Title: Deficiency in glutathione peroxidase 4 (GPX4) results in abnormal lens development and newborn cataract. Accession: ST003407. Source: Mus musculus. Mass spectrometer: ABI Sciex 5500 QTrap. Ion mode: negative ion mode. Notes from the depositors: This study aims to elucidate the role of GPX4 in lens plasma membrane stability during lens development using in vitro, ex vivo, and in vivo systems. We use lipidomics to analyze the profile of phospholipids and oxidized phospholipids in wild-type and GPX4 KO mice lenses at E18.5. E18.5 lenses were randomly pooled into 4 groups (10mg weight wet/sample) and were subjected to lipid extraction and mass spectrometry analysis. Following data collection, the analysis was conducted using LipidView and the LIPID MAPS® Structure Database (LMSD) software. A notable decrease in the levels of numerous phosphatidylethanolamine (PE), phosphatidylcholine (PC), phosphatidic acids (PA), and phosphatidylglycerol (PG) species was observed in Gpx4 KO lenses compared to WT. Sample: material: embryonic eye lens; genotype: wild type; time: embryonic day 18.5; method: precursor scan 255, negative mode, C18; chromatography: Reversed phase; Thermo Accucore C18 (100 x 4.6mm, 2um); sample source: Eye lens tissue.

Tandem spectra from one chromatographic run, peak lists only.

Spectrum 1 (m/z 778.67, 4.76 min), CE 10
strong (>30%): 255.32 327.05 328.89 355.05 401.10 412.83 414.81 416.95 421.04 438.85 473.11 474.21 514.94 523.04 534.84 552.94 574.89 602.95 614.96 618.87 638.90 655.09 674.85 678.87 698.80 718.39 718.84 738.85 759.01 779.00
medium (5-30%): 397.45 444.03 464.86 506.94 530.97 612.89

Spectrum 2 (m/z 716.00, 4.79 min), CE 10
strong (>30%): 473.23 474.19 715.89
medium (5-30%): 328.96 349.95 357.96 358.97 360.99 373.05 378.96 408.06 412.00 416.92 419.80 423.97 442.90 447.94 471.91 475.14 480.90 491.92 493.90 511.94 531.82 535.94 542.89 551.91 555.90 571.96 576.11 596.01 615.86 675.86 695.87
weak (<5%): 331.08 651.99

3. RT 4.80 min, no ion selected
strong (>30%): 540.26
medium (5-30%): 452.22 480.43
weak (<5%): 338.25 374.90 393.20 524.14 574.86 654.00

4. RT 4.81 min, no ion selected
strong (>30%): 540.47
medium (5-30%): 452.18 480.29
weak (<5%): 318.54 325.18 359.70 376.60 386.43 406.00 408.78 420.69 443.43 470.33 512.00 532.14 596.40 632.00 651.40

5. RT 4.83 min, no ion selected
strong (>30%): 540.39
medium (5-30%): 452.14 480.34
weak (<5%): 358.66 373.18 379.00 392.50 406.00 443.40 499.60 510.50 524.07 529.18 573.83

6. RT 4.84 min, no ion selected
strong (>30%): 540.32
medium (5-30%): 358.68 444.13 452.18 480.03
weak (<5%): 304.43 312.75 319.47 322.89 389.12 417.91 531.29

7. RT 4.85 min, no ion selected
strong (>30%): 540.38
medium (5-30%): 452.30 480.22
weak (<5%): 342.75 392.43 399.31 424.24 491.83 610.75 779.47

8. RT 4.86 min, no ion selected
strong (>30%): 540.36
medium (5-30%): 480.22
weak (<5%): 378.00 399.45 452.28

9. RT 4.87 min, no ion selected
strong (>30%): 540.44
medium (5-30%): 320.22 444.24 452.46 480.22
weak (<5%): 358.76 393.00 401.27 490.29 529.88

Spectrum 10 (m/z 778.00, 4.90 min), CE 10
strong (>30%): 255.29 328.94 777.88
medium (5-30%): 304.01 316.95 331.97 347.03 353.91 394.05 397.92 408.96 413.10 414.94 418.88 435.80 444.93 450.18 468.88 480.21 513.95 525.85 534.00 536.05 551.94 555.90 565.90 573.91 585.92 601.94 617.86 677.75 717.84 718.42 727.42 737.80 757.76

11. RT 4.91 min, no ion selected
strong (>30%): 540.26
medium (5-30%): 392.93 480.36
weak (<5%): 321.18 338.00 358.82 378.71 404.00 423.07 444.55 452.27 490.68 524.33 764.00

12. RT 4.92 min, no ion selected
strong (>30%): 540.29
medium (5-30%): 444.15 452.00 480.33 490.07 524.00
weak (<5%): 323.90 339.11 364.60 378.71 392.88 403.00 419.40 620.75 662.75 765.80 778.85

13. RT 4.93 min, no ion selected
strong (>30%): 540.33
medium (5-30%): 324.60 343.05 358.80 444.41 452.04 480.31
weak (<5%): 320.12 338.60 363.25 393.40 399.00 410.00 423.82 438.00 490.17 524.11 529.00 534.60 745.31 808.00

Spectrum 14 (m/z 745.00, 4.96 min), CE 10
strong (>30%): 470.90 624.90 664.83 726.88 744.89
medium (5-30%): 302.98 381.01 389.00 405.03 412.95 432.89 440.92 450.95 452.92 460.88 468.96 472.90 480.94 500.89 520.98 528.91 533.00 538.88 540.92 558.90 560.93 578.98 598.85 600.88 620.91 644.81 660.96 684.90 704.94 724.89 745.14

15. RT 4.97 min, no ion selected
strong (>30%): 480.26 540.28
medium (5-30%): 301.62 444.40 452.07 490.58
weak (<5%): 339.64 355.67 378.50 383.38 399.22 433.20 437.75 513.75 524.41 529.75

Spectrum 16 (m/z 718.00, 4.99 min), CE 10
strong (>30%): 338.08 396.25 443.10 447.83 493.89 717.99
medium (5-30%): 299.99 328.30 335.01 356.99 381.00 395.20 398.91 405.92 425.95 433.95 441.93 457.97 458.85 463.92 468.94 473.25 484.00 502.17 512.05 513.95 547.95 551.91 573.95 584.90 597.90 614.11 617.87 638.04 677.84 697.95

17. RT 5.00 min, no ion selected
strong (>30%): 540.26
medium (5-30%): 444.22 452.18 464.90 480.34
weak (<5%): 323.40 339.40 361.12 394.00 399.29 423.25 434.29 491.89 525.12 718.24 779.36

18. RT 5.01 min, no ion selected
strong (>30%): 452.18 540.34
medium (5-30%): 444.38 480.42 490.35
weak (<5%): 314.78 357.50 382.00 399.07 403.86 422.60 430.00 496.43 505.14 524.80 656.00 717.00 751.00

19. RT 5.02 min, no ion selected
strong (>30%): 452.17 540.30
medium (5-30%): 480.26
weak (<5%): 320.00 339.69 372.43 392.60 399.65 444.58 462.87 490.33 524.40 531.00

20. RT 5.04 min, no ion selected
strong (>30%): 452.18 540.41
medium (5-30%): 444.15 480.16
weak (<5%): 303.00 368.50 387.00 423.50 491.35

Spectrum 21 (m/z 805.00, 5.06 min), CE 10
strong (>30%): 335.03 378.90 408.95 438.94 452.94 466.88 476.90 478.98 504.95 518.88 520.89 540.90 556.90 577.01 580.94 584.83 596.89 618.88 620.96 660.92 664.84 684.85 698.90 724.85 744.80 784.84 804.89
medium (5-30%): 322.96 442.89 468.92 472.98 486.97 530.89 624.88 640.84 696.86

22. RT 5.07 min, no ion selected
strong (>30%): 452.24 540.38
medium (5-30%): 341.06 480.34
weak (<5%): 358.38 368.79 392.20 397.65 423.50 443.60 531.13 662.00 717.88

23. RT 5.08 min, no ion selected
strong (>30%): 452.25 540.41
medium (5-30%): 480.35
weak (<5%): 340.83 358.92 387.00 531.36

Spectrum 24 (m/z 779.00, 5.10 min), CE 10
strong (>30%): 304.95 330.80 346.98 402.90 404.97 470.95 473.00 476.90 492.92 506.89 515.04 554.90 594.88 598.85 634.95 658.87 678.92 778.88
medium (5-30%): 414.91 425.01 444.95 446.96 466.94 484.83 494.94 495.55 500.89 508.92 534.82 550.90 578.81 582.91 638.87 698.88 718.81 738.88

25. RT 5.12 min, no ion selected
strong (>30%): 540.25
medium (5-30%): 452.11 480.20
weak (<5%): 423.00 493.00 778.67

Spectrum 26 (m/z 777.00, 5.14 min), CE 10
strong (>30%): 325.05 338.97 376.92 402.95 404.95 422.95 428.95 446.92 448.97 452.90 461.00 476.99 482.94 506.86 512.92 532.92 546.99 548.91 552.96 564.90 572.90 592.89 608.93 612.90 616.88 630.97 636.88 656.83 668.85 692.72 696.90 716.85 736.84 756.85 776.83 776.96

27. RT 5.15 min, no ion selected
strong (>30%): 540.26
medium (5-30%): 359.00 452.20 480.19 531.11
weak (<5%): 313.88 320.27 338.50 363.76 370.90 389.57 418.60 428.00 444.65 458.00 750.00 805.12

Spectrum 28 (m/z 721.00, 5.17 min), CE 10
strong (>30%): 476.91 640.86 680.90 720.87
medium (5-30%): 299.03 317.08 321.07 357.05 363.04 365.00 377.03 378.96 380.90 384.94 388.91 404.97 428.97 436.97 448.97 450.91 452.91 459.00 468.89 472.95 474.87 496.92 508.71 516.92 536.86 556.89 561.08 576.85 580.95 600.85 620.84 700.86

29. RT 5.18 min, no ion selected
strong (>30%): 480.38 540.24
medium (5-30%): 359.58 378.71 398.87 452.10 491.32
weak (<5%): 322.76 334.82 367.14 386.36 404.38 467.00 472.50 776.50

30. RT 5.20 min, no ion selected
strong (>30%): 540.37
medium (5-30%): 321.13 418.33 447.35 452.03 480.29
weak (<5%): 339.18 358.85 378.88 386.60 396.00 409.55 436.50 467.00 472.60 507.57 531.69 670.00 777.80 803.50

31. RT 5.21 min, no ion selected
strong (>30%): 540.29
medium (5-30%): 358.71 480.24 740.80
weak (<5%): 322.88 385.62 390.12 399.09 419.00 443.71 463.14 488.40 515.73

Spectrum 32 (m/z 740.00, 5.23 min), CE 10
strong (>30%): 379.99 399.83 425.88 507.94 528.00 535.90 595.95 619.87 739.88
medium (5-30%): 320.88 381.95 386.90 405.85 415.81 416.95 420.94 433.00 439.98 467.92 476.01 487.00 488.00 515.30 515.98 523.90 529.85 566.55 576.05 595.78 613.95 620.45 630.91 631.87 693.96 700.06 740.16

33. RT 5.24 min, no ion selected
strong (>30%): 540.35
medium (5-30%): 351.00 480.19 569.50
weak (<5%): 319.50 335.40 358.50 363.57 377.57 408.00 419.75 443.00 452.11 532.89 716.50 777.36 804.80

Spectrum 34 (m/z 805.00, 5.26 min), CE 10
strong (>30%): 305.02 333.09 361.14 386.90 415.00 421.04 454.90 472.99 482.89 486.90 526.95 529.03 542.85 543.55 580.99 600.85 615.14 620.89 624.91 640.97 676.74 684.96 724.84 725.14 744.96 764.82 784.77 804.81
medium (5-30%): 336.91 377.05 418.92 492.98 502.91 506.88 511.02 537.00

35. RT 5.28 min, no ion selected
strong (>30%): 540.36
medium (5-30%): 331.62 358.34 381.00 401.16 451.79 480.23 512.50 584.50 778.23
weak (<5%): 387.80 418.83 422.60 432.00 465.36 531.92 550.75 605.71 717.00 745.71 765.71 802.40

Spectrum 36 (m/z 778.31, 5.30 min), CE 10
strong (>30%): 255.25 480.22 491.92 529.87 553.90 718.38 757.93
medium (5-30%): 300.10 332.00 360.94 368.95 384.00 393.89 400.95 424.96 441.03 443.96 444.94 455.95 464.13 486.89 499.90 504.92 513.91 554.93 570.00 573.90 590.03 593.96 650.84 657.89 672.84 673.86 717.86 758.93 778.38

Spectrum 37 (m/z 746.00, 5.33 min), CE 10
strong (>30%): 428.85 493.99 521.91 561.91 665.85 705.83 725.92 727.90 745.91 746.28
medium (5-30%): 298.98 317.00 321.00 342.00 368.95 388.38 408.95 412.10 418.22 433.86 439.01 439.98 445.89 464.97 468.98 469.98 475.81 497.89 513.90 539.90 560.03 580.96 581.87 601.95 605.85 621.89

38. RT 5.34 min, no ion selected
strong (>30%): 358.87 401.11 480.25 540.46
medium (5-30%): 314.00 335.00 339.88 367.00 378.00 390.69 779.15
weak (<5%): 323.33 442.80 447.71

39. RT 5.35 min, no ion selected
strong (>30%): 540.28
medium (5-30%): 334.29 358.95 408.00 455.25 481.00 778.62
weak (<5%): 302.85 314.60 340.00 362.50 426.40 718.71 804.85

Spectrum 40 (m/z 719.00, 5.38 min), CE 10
strong (>30%): 554.93 598.87 658.83 718.88
medium (5-30%): 325.11 329.03 333.05 356.99 388.92 390.95 393.14 405.00 417.00 420.95 430.90 462.90 466.98 474.92 490.98 494.92 510.92 513.14 514.90 519.02 520.96 534.90 538.94 575.01 578.89 594.90 610.87 614.90 638.84 678.87 698.90 700.83
